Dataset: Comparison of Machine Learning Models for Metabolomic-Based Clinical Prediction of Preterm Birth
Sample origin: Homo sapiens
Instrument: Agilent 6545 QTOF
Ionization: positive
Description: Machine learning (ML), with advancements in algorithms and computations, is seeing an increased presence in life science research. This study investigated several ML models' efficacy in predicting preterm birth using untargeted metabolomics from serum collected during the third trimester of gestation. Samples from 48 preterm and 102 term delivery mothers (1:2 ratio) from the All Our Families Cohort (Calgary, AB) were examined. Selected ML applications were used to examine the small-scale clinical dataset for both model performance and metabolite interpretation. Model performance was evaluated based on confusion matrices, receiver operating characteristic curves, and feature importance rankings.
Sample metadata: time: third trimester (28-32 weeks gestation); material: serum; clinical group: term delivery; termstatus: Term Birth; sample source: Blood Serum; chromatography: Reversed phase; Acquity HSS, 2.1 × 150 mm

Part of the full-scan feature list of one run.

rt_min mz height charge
1.82 245.099 4.7e3 1
1.86 149.019 2.3e3 -
1.86 212.089 3.5e3 -
1.87 185.079 2.0e4 1
1.91 191.029 3.0e3 -
1.92 169.047 1.8e4 1
1.92 113.523 1.5e3 -
1.93 140.068 1.4e4 1
1.95 167.031 2.2e3 -
2.00 100.112 3.9e3 -
2.00 294.155 2.4e4 -
2.02 295.157 1.8e3 1
2.03 189.102 9.5e3 1
2.03 84.959 4.0e3 -
2.06 198.074 1.8e3 -
2.11 231.084 1.9e3 -
2.21 161.019 2.5e3 -
2.22 70.012 2.8e3 -
2.24 245.099 1.0e4 1
2.26 213.073 1.4e3 -
2.27 143.067 1.9e3 -
2.29 186.112 6.2e3 1
2.37 81.521 5.8e3 -
2.39 157.083 3.1e3 -
2.40 194.079 6.7e3 -
2.42 130.086 1.5e3 -
2.42 157.096 1.4e3 -
2.43 187.094 4.0e3 -
2.49 305.146 1.9e3 -
2.49 166.087 2.9e5 1
2.49 120.081 1.5e5 1
2.49 103.054 1.1e4 1
2.62 100.076 3.4e4 1
2.62 122.058 2.0e4 1
2.63 213.073 9.3e3 -
2.65 155.087 1.6e3 -
2.66 154.084 4.0e4 -
2.67 132.102 5.0e3 -
2.70 192.063 1.5e3 -
2.76 183.063 8.5e3 1
2.80 168.063 1.8e3 -
2.81 201.110 2.5e4 1
2.81 202.144 1.8e3 -
2.85 229.070 1.9e3 -
2.86 201.073 4.6e3 1
2.86 154.084 5.0e3 -
2.86 100.076 1.6e3 -
2.92 61.007 1.1e4 -
2.92 184.169 3.4e3 1
2.93 217.105 1.1e5 1
2.94 157.084 3.6e4 1
2.94 195.123 1.4e3 -
2.97 138.052 1.5e3 -
2.97 228.120 4.6e3 1
3.00 187.094 3.1e3 -
3.00 171.063 1.9e3 -
3.00 185.042 1.8e3 -
3.04 232.154 1.9e3 -
3.06 170.118 2.3e3 -
3.07 181.072 1.5e4 1
3.07 168.063 2.2e3 -
3.07 431.225 2.0e3 -
3.07 271.041 1.8e3 -
3.07 130.527 1.7e3 -
3.08 171.099 1.4e3 -
3.09 301.125 4.2e3 1
3.11 197.079 4.5e3 -
3.12 201.110 9.5e4 1
3.12 231.170 5.5e3 1
3.14 157.084 6.7e4 1
3.19 302.196 6.4e3 1
3.20 207.110 1.0e4 1
3.20 376.232 3.7e3 1
3.21 223.057 3.7e3 -
3.23 125.986 3.0e3 -
3.24 239.139 1.4e3 -
3.25 187.094 2.2e4 1
3.26 140.143 1.6e3 -
3.27 169.084 2.9e3 -
3.27 305.147 2.2e3 1
3.28 332.206 2.9e3 1
3.28 229.068 9.4e3 1
3.30 258.170 1.7e3 -
3.33 195.074 3.4e3 -
3.35 185.079 3.6e3 1
3.35 207.060 1.8e3 -
3.35 127.075 1.5e3 -
3.38 224.090 1.2e4 1
3.38 243.183 4.9e3 2
3.38 197.079 1.4e4 1
3.39 303.141 4.4e3 1
3.40 223.108 1.7e3 -
3.40 261.131 3.8e4 1
3.42 135.101 2.5e3 -
3.43 157.084 2.6e5 1
3.43 227.088 2.1e3 -
3.44 181.072 7.2e3 -
3.44 263.136 2.9e3 1
3.45 372.188 1.5e3 -
3.46 221.170 4.6e3 2
3.46 203.054 3.8e3 1
3.46 227.083 1.6e3 -
3.46 205.098 1.5e5 1
3.46 416.215 1.9e4 1
3.46 146.060 3.7e3 -
3.46 183.063 2.9e3 -
3.46 159.091 2.8e3 1
3.46 434.225 2.4e3 1
3.47 188.071 1.4e5 1
3.47 144.081 2.8e3 1
3.47 118.065 2.7e3 -
3.47 132.080 2.1e3 -
3.49 223.057 4.4e3 1
3.50 219.110 1.6e3 -
3.50 183.099 1.6e3 -
3.53 231.120 4.0e3 1
3.54 199.157 2.4e3 2
3.56 144.174 5.8e3 1
3.57 105.526 2.6e3 -
3.57 227.089 2.3e4 1
3.57 175.034 7.0e3 1
3.57 169.017 2.0e3 -
3.58 151.032 8.1e3 1
3.59 241.155 1.1e4 1
3.59 300.216 4.3e3 1
3.59 251.175 3.8e3 1
3.59 103.089 3.4e3 -
3.59 121.088 2.5e3 -
3.61 201.109 4.6e3 1
3.61 181.084 7.1e3 -
3.62 183.063 2.0e3 -
3.64 199.094 1.6e3 -
3.66 114.092 2.2e4 1
3.67 136.073 1.0e4 1
3.67 379.193 2.4e3 1
3.70 277.152 1.7e4 1
3.70 256.190 3.0e3 1
3.71 305.156 1.2e4 1
3.71 213.110 2.3e3 -
3.71 195.099 1.4e3 -
3.72 141.091 1.1e4 1
3.72 245.045 4.8e3 1
3.72 131.049 2.3e3 -
3.72 231.120 1.7e3 -
3.73 101.530 3.3e3 -
3.73 123.081 2.7e3 -
3.73 95.086 2.2e3 -
3.73 163.073 1.6e3 -
3.73 225.043 1.5e3 -
3.73 122.045 1.4e3 -
3.74 227.089 7.2e3 1
3.76 374.204 6.2e3 1
3.77 261.121 7.3e3 1
3.77 225.110 2.9e3 -
3.78 140.107 1.7e3 -
3.81 171.113 1.4e3 -
3.82 453.245 3.7e3 2
3.82 196.040 2.1e3 -
3.83 271.115 2.3e3 -
3.83 179.068 3.8e3 1
3.84 130.159 2.8e4 1
3.84 527.283 5.7e3 -
3.85 269.126 4.5e3 1
3.85 239.089 2.4e3 -
3.85 247.144 7.1e3 1
3.86 209.079 5.4e3 1
3.86 275.146 3.7e3 1
3.86 211.094 3.1e3 -
3.86 188.070 1.6e3 -
3.88 202.180 2.2e4 1
3.90 212.128 2.3e3 -
3.90 181.084 1.6e3 -
3.92 201.109 6.0e3 1
3.93 316.212 7.1e4 1
3.93 171.113 2.0e3 -
3.93 214.008 1.6e3 -
3.93 122.097 1.4e3 -
3.94 234.111 9.0e4 1
3.95 349.183 9.0e3 1
3.96 277.152 2.6e3 1
3.98 261.121 7.7e3 1
3.98 223.094 1.8e3 -
3.99 195.088 8.6e4 1
3.99 158.048 2.2e3 2
3.99 217.097 1.4e3 -
4.02 175.034 1.6e3 -
4.02 245.135 3.0e3 -
4.03 638.351 5.0e3 1
4.03 154.123 2.5e3 -
4.04 156.081 5.5e3 -
4.04 197.079 5.2e3 1
4.04 275.146 4.1e3 1
4.06 272.186 4.8e4 1
4.06 485.272 3.8e3 1
4.07 242.175 3.7e3 1
4.08 182.079 4.5e3 1
4.08 299.146 2.4e3 1
4.09 388.220 1.0e4 -
4.09 213.110 4.3e4 1
4.11 319.172 2.4e3 1
4.11 171.099 1.4e4 1
4.12 317.206 1.9e3 1
4.14 393.209 7.1e3 1
4.14 203.139 2.4e3 -
4.14 163.073 1.8e3 -
4.14 193.084 1.5e3 -
4.17 366.237 1.4e3 1
4.17 388.220 4.4e4 1
4.17 265.118 1.6e3 -
4.18 287.100 2.7e3 1
4.18 105.033 1.7e3 -
4.22 215.126 2.2e5 1
4.23 239.125 2.3e3 -
4.24 603.790 1.1e4 2
4.24 415.512 1.4e3 3
4.25 749.419 4.2e3 1
4.25 277.096 4.1e3 1
4.25 116.049 1.9e3 -
4.25 510.758 4.0e3 2
4.27 675.816 2.3e3 2
4.28 499.288 2.0e4 1
4.28 203.139 1.4e4 1
4.28 632.300 2.0e3 2
4.28 223.144 1.6e3 -
4.28 289.161 4.6e3 1
4.29 319.172 1.1e4 1
4.30 256.190 1.7e3 -
4.31 237.110 3.4e3 1
4.31 234.110 2.8e3 1
4.31 175.034 1.9e3 -
4.32 437.234 5.4e3 1
4.32 596.340 3.5e3 1
4.32 211.094 1.9e3 -
4.35 733.330 1.4e4 2
4.35 489.223 2.2e3 3
4.35 744.321 2.0e3 2
4.35 156.081 5.5e3 -
4.35 860.487 3.3e3 1
4.35 707.408 2.5e3 1
4.35 376.656 1.6e3 2
4.36 501.872 2.4e3 3
4.40 497.272 1.7e3 2
4.43 402.235 1.4e3 -
4.47 481.261 3.4e3 1
4.49 245.135 2.4e3 -
4.49 68.993 2.1e3 -
4.50 363.198 1.4e4 1
4.50 358.242 1.8e3 -
4.50 197.079 1.1e4 1
4.51 333.188 3.4e3 1
4.51 174.128 1.4e3 -
4.52 552.806 1.6e3 2
4.53 259.151 1.4e3 -
4.54 199.094 1.0e4 1
4.55 279.170 3.3e3 1
4.56 235.094 1.8e3 -
4.57 610.357 2.6e4 1
4.57 608.340 1.6e3 -
4.60 257.136 2.2e3 1
4.61 525.287 2.3e3 1
4.62 177.100 3.1e4 1
4.62 209.079 1.5e3 -
4.63 155.118 1.9e3 -
4.65 255.120 2.6e3 1
4.66 195.099 2.2e3 -
4.67 407.224 1.0e4 1
4.67 402.269 1.5e3 -
4.69 377.213 2.4e3 1
4.70 719.408 1.4e3 -
4.70 721.425 1.5e4 1
4.70 257.136 6.0e3 1
4.71 269.099 3.1e3 1
4.72 120.081 3.0e3 -
4.72 569.313 1.6e3 1
4.73 313.155 9.3e4 1
4.73 256.190 2.3e3 1
4.74 303.177 3.2e3 1
4.75 624.371 1.8e3 -
4.76 832.493 1.0e4 1
4.76 735.437 1.7e3 -
4.82 269.136 1.5e3 -
4.82 451.250 5.3e3 1
4.84 421.240 1.6e3 1
4.86 241.104 5.7e3 1
4.86 943.560 4.7e3 1
4.87 116.107 5.7e3 1
4.88 194.115 1.4e3 -
4.92 347.203 3.4e3 1
4.92 199.094 1.4e3 -
4.95 191.068 3.3e3 1
4.96 495.276 2.0e3 1
4.96 205.084 2.4e3 -
4.98 213.146 3.4e3 -
5.01 217.154 2.5e3 -
5.05 193.084 3.2e3 -
5.05 255.120 4.5e3 1
5.07 271.151 3.4e3 -
5.07 391.229 2.7e3 1
5.07 247.093 1.4e3 -
5.08 241.104 4.5e3 1
5.10 128.107 6.8e3 1
5.10 273.168 6.8e4 1
5.11 251.185 1.3e3 -
5.20 142.122 8.5e3 1
5.22 188.084 2.8e3 1
5.22 317.192 1.4e3 -
5.23 271.115 2.2e3 1
5.23 435.255 1.9e3 -
5.23 207.099 1.5e3 -
5.24 239.089 4.8e3 1
5.24 251.125 2.1e3 1
5.25 229.141 4.9e4 1
5.26 720.766 2.1e3 2
5.26 717.758 1.9e3 2
5.26 130.123 4.1e3 1
5.26 709.775 2.5e3 2
5.26 698.785 1.7e3 2
5.30 271.151 2.3e4 1
5.31 261.110 2.2e3 1
5.34 479.281 1.3e3 -
5.34 267.156 2.1e3 1
5.36 245.114 1.4e3 -
5.37 361.219 2.3e3 -
5.39 111.080 1.9e3 -
5.41 193.084 6.3e3 1
5.41 219.099 2.0e3 -
5.44 211.094 2.5e3 -
5.45 185.115 1.7e5 1
5.45 163.132 1.9e3 -
5.49 405.245 2.5e3 -
5.49 191.068 1.3e3 -
5.50 273.169 2.0e3 -
5.50 233.076 1.7e3 -
5.51 313.162 1.7e4 1
5.51 134.547 2.8e3 -
5.51 227.059 1.4e3 -
5.54 255.120 3.5e4 1
5.59 257.136 8.7e4 1
5.61 231.170 4.5e3 1
5.62 285.167 2.0e3 1
5.62 449.271 2.2e3 1
5.63 275.080 3.7e3 1
5.63 213.110 2.6e3 -
5.63 188.000 2.1e3 -
5.63 173.117 8.0e3 1
5.63 135.555 4.0e3 -
5.63 210.101 3.5e3 2
5.63 99.080 1.5e3 -
5.64 195.099 3.5e3 1
5.64 131.001 2.7e3 -
5.67 251.138 4.6e3 1
5.69 179.104 5.2e3 1
5.71 493.297 1.7e3 1
5.72 229.141 1.5e4 1
5.73 287.146 5.3e3 1
5.77 285.167 5.4e4 1
5.77 255.120 1.1e4 -
5.78 205.060 5.0e3 1
5.78 331.209 3.7e3 -
5.82 200.128 1.8e3 -
5.82 537.323 1.5e3 -
5.84 191.128 2.4e3 -
5.84 235.092 1.7e3 -
5.84 210.102 8.6e4 2
5.84 305.162 6.0e4 2
5.84 213.110 3.1e4 1
5.84 465.200 2.2e4 1
5.84 275.080 2.1e4 1
5.84 173.117 1.5e4 1
5.84 131.002 7.5e3 -
5.84 99.080 4.6e3 -
5.84 218.087 4.3e3 2
5.84 291.051 2.5e3 -
5.84 247.085 2.2e3 -
5.84 455.171 1.8e3 1
5.84 311.146 1.5e3 -
5.85 434.159 5.0e3 1
5.85 205.084 4.6e3 1
5.85 482.190 4.2e3 1
5.85 292.070 3.2e3 -
5.85 405.205 2.0e3 1
5.85 343.067 1.4e3 -
5.85 212.098 1.4e3 -
5.86 135.555 1.7e4 -
5.86 188.000 6.2e3 1
5.86 337.094 2.6e3 1
5.86 136.056 2.0e3 -
5.86 172.028 2.0e3 -
5.91 221.115 3.8e3 1
5.91 130.123 2.4e3 -
5.91 193.131 2.4e3 -
5.92 171.149 3.2e3 1
5.94 199.131 7.6e3 1
5.95 285.167 2.7e3 1
5.97 419.260 1.4e3 -
6.05 213.110 3.4e3 1
6.05 203.104 9.3e3 1
6.07 463.286 1.7e3 -
6.07 199.131 6.5e4 1
6.09 269.136 1.2e5 1
